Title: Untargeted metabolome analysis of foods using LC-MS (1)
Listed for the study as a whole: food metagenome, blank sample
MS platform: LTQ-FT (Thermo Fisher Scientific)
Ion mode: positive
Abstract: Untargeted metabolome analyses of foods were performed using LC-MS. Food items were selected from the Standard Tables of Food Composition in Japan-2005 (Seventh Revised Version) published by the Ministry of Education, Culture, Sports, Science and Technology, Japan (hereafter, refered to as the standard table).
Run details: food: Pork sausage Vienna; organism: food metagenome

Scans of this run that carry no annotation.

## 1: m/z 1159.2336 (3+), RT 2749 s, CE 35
peak_list = [
    (1220.574, 24),
    (1245.911, 23),
    (1373.888, 14),
    (1508.846, 12),
    (1523.519, 13),
    (1587.905, 17),
    (1618.408, 12),
    (1622.204, 13),
    (1899.138, 15),
    (1905.389, 29),
    (1911.359, 11),
    (1917.068, 21),
    (1941.935, 73),
    (1949.579, 61),
    (1954.048, 46),
    (1970.071, 12),
    (1972.188, 100),
    (1984.678, 74)
]

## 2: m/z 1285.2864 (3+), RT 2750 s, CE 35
peak_list = [
    (1046.465, 9),
    (1108.263, 9),
    (1210.171, 16),
    (1245.772, 20),
    (1338.179, 19),
    (1364.488, 17),
    (1373.839, 17),
    (1435.710, 9),
    (1640.471, 17),
    (1820.214, 33),
    (1949.517, 33),
    (1967.964, 19),
    (1972.776, 11),
    (1974.411, 100),
    (1978.227, 55),
    (1992.288, 17),
    (1995.344, 18),
    (1996.617, 19)
]

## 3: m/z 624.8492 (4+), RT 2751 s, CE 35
peak_list = [
    (647.927, 9),
    (680.407, 49),
    (718.326, 13),
    (723.107, 9),
    (736.938, 14),
    (741.533, 11),
    (755.186, 10),
    (760.980, 96),
    (775.029, 55),
    (775.924, 34),
    (778.490, 12),
    (784.521, 100),
    (785.320, 25),
    (789.870, 34),
    (790.740, 57),
    (795.602, 20),
    (1857.002, 21),
    (1999.903, 13)
]

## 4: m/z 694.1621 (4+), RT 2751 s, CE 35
peak_list = [
    (633.516, 11),
    (661.671, 23),
    (838.512, 7),
    (844.247, 80),
    (881.971, 100),
    (1932.411, 11)
]

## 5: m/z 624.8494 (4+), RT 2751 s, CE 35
peak_list = [
    (680.429, 38),
    (681.268, 17),
    (718.237, 10),
    (738.006, 8),
    (761.014, 77),
    (775.139, 40),
    (778.329, 9),
    (784.575, 100),
    (790.114, 30),
    (790.734, 25),
    (795.491, 13),
    (1917.279, 16),
    (1940.917, 16),
    (1961.975, 27),
    (1981.339, 20),
    (1984.232, 10),
    (1987.687, 19),
    (1999.368, 9)
]

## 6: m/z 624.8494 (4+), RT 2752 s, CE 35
peak_list = [
    (616.351, 8),
    (680.463, 38),
    (717.745, 11),
    (751.318, 16),
    (755.040, 12),
    (760.894, 88),
    (766.785, 8),
    (769.973, 8),
    (775.305, 83),
    (778.613, 7),
    (784.510, 100),
    (790.178, 64),
    (790.887, 15),
    (795.520, 7),
    (796.201, 7),
    (1958.030, 30),
    (1977.015, 8),
    (1999.063, 12)
]

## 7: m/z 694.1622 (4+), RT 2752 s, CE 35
peak_list = [
    (633.556, 19),
    (654.661, 9),
    (661.821, 35),
    (844.341, 99),
    (881.525, 28),
    (882.172, 100),
    (1897.939, 5),
    (1928.761, 16),
    (1939.638, 5),
    (1967.223, 13),
    (1992.396, 10),
    (1995.942, 5)
]

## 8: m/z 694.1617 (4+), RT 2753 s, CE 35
peak_list = [
    (633.590, 23),
    (654.707, 10),
    (661.557, 24),
    (662.228, 16),
    (782.078, 4),
    (839.093, 5),
    (844.113, 73),
    (844.754, 20),
    (881.916, 100),
    (1893.399, 6),
    (1932.179, 16),
    (1966.210, 7)
]

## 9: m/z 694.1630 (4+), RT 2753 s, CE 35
peak_list = [
    (633.292, 13),
    (661.801, 27),
    (782.499, 4),
    (838.816, 5),
    (844.238, 93),
    (845.160, 17),
    (882.019, 100),
    (882.857, 9),
    (1894.192, 10),
    (1911.014, 15),
    (1986.354, 9),
    (1987.329, 8),
    (1992.956, 9),
    (1997.965, 16)
]

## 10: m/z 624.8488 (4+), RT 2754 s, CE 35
peak_list = [
    (680.492, 49),
    (718.276, 24),
    (737.107, 17),
    (751.405, 11),
    (753.114, 14),
    (755.218, 12),
    (760.596, 58),
    (761.240, 45),
    (766.865, 16),
    (769.558, 19),
    (775.461, 100),
    (778.667, 20),
    (784.341, 91),
    (785.110, 36),
    (789.707, 35),
    (790.434, 48),
    (791.370, 16),
    (1893.474, 19)
]

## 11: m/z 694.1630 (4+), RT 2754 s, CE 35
peak_list = [
    (633.374, 18),
    (654.704, 11),
    (661.551, 24),
    (782.459, 5),
    (838.342, 4),
    (839.035, 5),
    (844.140, 92),
    (881.875, 100),
    (1965.498, 11),
    (1987.857, 5)
]

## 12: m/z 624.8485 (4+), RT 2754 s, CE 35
peak_list = [
    (596.844, 8),
    (614.305, 6),
    (616.462, 6),
    (680.086, 22),
    (680.712, 30),
    (717.872, 8),
    (723.312, 9),
    (737.134, 7),
    (751.356, 9),
    (760.824, 61),
    (761.599, 6),
    (775.264, 49),
    (778.643, 8),
    (784.595, 100),
    (790.276, 33),
    (790.959, 12),
    (795.622, 10),
    (1996.035, 6)
]

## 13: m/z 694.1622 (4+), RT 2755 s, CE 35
peak_list = [
    (633.564, 20),
    (661.725, 22),
    (838.594, 7),
    (844.247, 89),
    (881.984, 100),
    (1933.743, 17),
    (1944.131, 14),
    (1966.029, 5)
]

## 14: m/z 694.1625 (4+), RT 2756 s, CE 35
peak_list = [
    (633.464, 16),
    (654.893, 4),
    (661.846, 27),
    (838.362, 4),
    (839.055, 6),
    (844.362, 85),
    (882.072, 100),
    (1973.810, 14)
]

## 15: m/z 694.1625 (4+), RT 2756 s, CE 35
peak_list = [
    (633.345, 21),
    (654.796, 7),
    (661.675, 31),
    (838.845, 6),
    (844.179, 94),
    (881.866, 100),
    (1993.435, 14)
]

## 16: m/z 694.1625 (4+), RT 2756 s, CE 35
peak_list = [
    (633.570, 21),
    (654.755, 10),
    (657.174, 5),
    (661.826, 40),
    (838.603, 8),
    (843.721, 4),
    (844.417, 100),
    (881.809, 79),
    (882.510, 56)
]

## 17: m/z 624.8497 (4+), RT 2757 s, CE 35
peak_list = [
    (648.096, 9),
    (680.316, 50),
    (681.014, 18),
    (723.773, 12),
    (737.245, 13),
    (751.754, 12),
    (760.862, 84),
    (775.151, 65),
    (776.062, 18),
    (779.383, 10),
    (784.567, 100),
    (785.573, 13),
    (789.954, 41),
    (790.679, 41),
    (795.522, 24),
    (1967.697, 11),
    (1974.116, 9),
    (1987.756, 10)
]

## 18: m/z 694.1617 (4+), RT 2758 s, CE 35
peak_list = [
    (633.417, 22),
    (654.698, 5),
    (657.164, 6),
    (661.639, 28),
    (838.456, 9),
    (844.118, 86),
    (881.813, 100),
    (882.541, 5),
    (1984.765, 10)
]

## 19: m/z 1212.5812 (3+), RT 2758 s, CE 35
peak_list = [
    (1148.808, 11),
    (1174.068, 11),
    (1187.501, 12),
    (1414.864, 11),
    (1509.267, 51),
    (1582.830, 44),
    (1878.229, 12),
    (1937.861, 12),
    (1944.689, 24),
    (1966.136, 16),
    (1967.735, 21),
    (1968.762, 21),
    (1973.288, 11),
    (1979.819, 100),
    (1983.031, 16),
    (1989.940, 66),
    (1997.510, 57),
    (1999.828, 9)
]

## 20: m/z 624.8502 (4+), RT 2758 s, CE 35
peak_list = [
    (648.078, 11),
    (680.504, 39),
    (724.064, 8),
    (736.922, 8),
    (760.900, 64),
    (761.745, 14),
    (769.287, 8),
    (775.002, 31),
    (775.714, 25),
    (784.558, 100),
    (785.501, 12),
    (789.564, 9),
    (790.396, 45),
    (791.241, 17),
    (795.848, 8),
    (1974.775, 15),
    (1987.213, 26),
    (1997.835, 12)
]

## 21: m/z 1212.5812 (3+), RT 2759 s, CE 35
peak_list = [
    (1174.045, 16),
    (1187.701, 14),
    (1194.607, 19),
    (1278.125, 18),
    (1297.603, 13),
    (1331.032, 20),
    (1417.007, 19),
    (1455.774, 14),
    (1500.795, 18),
    (1889.038, 23),
    (1898.184, 68),
    (1899.224, 12),
    (1944.025, 100),
    (1947.557, 66),
    (1961.322, 30),
    (1984.130, 36),
    (1986.905, 14),
    (1999.639, 33)
]

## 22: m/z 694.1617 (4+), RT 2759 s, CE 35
peak_list = [
    (632.267, 6),
    (633.616, 11),
    (654.686, 8),
    (661.774, 31),
    (782.506, 4),
    (838.830, 7),
    (844.333, 97),
    (845.190, 6),
    (882.067, 100),
    (1949.001, 4),
    (1961.743, 41),
    (1972.804, 16),
    (1986.118, 9),
    (1992.738, 14)
]

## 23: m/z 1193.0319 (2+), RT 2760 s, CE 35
peak_list = [
    (732.368, 11),
    (849.328, 16),
    (992.515, 24),
    (1091.083, 12),
    (1131.723, 12),
    (1140.470, 97),
    (1174.932, 11),
    (1175.708, 15),
    (1393.551, 29),
    (1524.442, 16),
    (1653.502, 12),
    (1846.797, 22),
    (1956.733, 27),
    (1958.558, 100),
    (1960.263, 40),
    (1972.958, 51),
    (1974.758, 28),
    (1982.588, 14)
]

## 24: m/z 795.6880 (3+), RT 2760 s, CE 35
peak_list = [
    (686.376, 10),
    (697.390, 30),
    (716.415, 14),
    (754.720, 12),
    (760.680, 66),
    (925.554, 19),
    (934.311, 21),
    (992.526, 12),
    (998.420, 17),
    (1090.770, 30),
    (1131.905, 13),
    (1140.714, 100),
    (1816.570, 12),
    (1925.969, 11),
    (1949.278, 15),
    (1969.540, 34),
    (1987.303, 12),
    (1995.909, 33)
]

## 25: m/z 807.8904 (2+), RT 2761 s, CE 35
peak_list = [
    (511.460, 7),
    (612.408, 14),
    (613.442, 13),
    (666.447, 7),
    (716.926, 7),
    (742.646, 9),
    (788.149, 15),
    (789.392, 20),
    (790.610, 17),
    (791.697, 12),
    (864.250, 22),
    (878.836, 12),
    (910.285, 10),
    (942.855, 11),
    (951.231, 13),
    (1002.528, 100),
    (1145.208, 6),
    (1172.598, 8)
]

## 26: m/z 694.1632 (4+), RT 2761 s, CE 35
peak_list = [
    (629.494, 6),
    (633.428, 25),
    (634.258, 10),
    (649.901, 4),
    (654.735, 22),
    (661.824, 35),
    (662.712, 5),
    (844.169, 99),
    (844.982, 31),
    (881.763, 100),
    (882.371, 69),
    (883.057, 31),
    (1856.668, 5),
    (1910.765, 5),
    (1947.337, 4),
    (1955.008, 4),
    (1982.006, 6)
]

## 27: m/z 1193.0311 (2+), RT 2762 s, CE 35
peak_list = [
    (1025.546, 10),
    (1113.598, 23),
    (1131.639, 12),
    (1148.478, 9),
    (1157.556, 11),
    (1175.123, 10),
    (1231.721, 12),
    (1292.100, 10),
    (1806.040, 78),
    (1859.534, 23),
    (1866.487, 22),
    (1913.798, 23),
    (1937.642, 30),
    (1942.475, 10),
    (1958.605, 98),
    (1964.544, 31),
    (1983.093, 14),
    (1984.736, 100)
]

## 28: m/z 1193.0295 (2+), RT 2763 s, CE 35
peak_list = [
    (732.331, 10),
    (849.362, 14),
    (992.452, 20),
    (1073.813, 9),
    (1081.858, 11),
    (1090.913, 16),
    (1131.683, 22),
    (1140.542, 100),
    (1166.408, 10),
    (1393.592, 44),
    (1524.509, 17),
    (1536.496, 27),
    (1653.488, 17),
    (1875.443, 14),
    (1971.005, 20),
    (1973.110, 21),
    (1993.728, 16),
    (1995.932, 22)
]

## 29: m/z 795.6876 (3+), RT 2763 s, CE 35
peak_list = [
    (754.753, 23),
    (760.805, 45),
    (768.869, 11),
    (849.296, 16),
    (850.478, 13),
    (925.141, 14),
    (979.439, 11),
    (1082.458, 12),
    (1091.142, 22),
    (1140.470, 100),
    (1141.088, 46),
    (1393.599, 18),
    (1937.315, 14),
    (1942.782, 27),
    (1943.820, 15),
    (1964.595, 43),
    (1979.498, 76),
    (1982.863, 25)
]

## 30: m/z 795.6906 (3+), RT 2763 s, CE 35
peak_list = [
    (697.402, 17),
    (754.975, 26),
    (760.833, 42),
    (761.547, 10),
    (768.901, 11),
    (815.431, 12),
    (849.506, 13),
    (925.376, 15),
    (992.516, 12),
    (1091.126, 16),
    (1140.809, 100),
    (1854.015, 13),
    (1928.257, 22),
    (1951.753, 24),
    (1974.171, 20),
    (1984.572, 25),
    (1990.638, 87),
    (1991.648, 20)
]
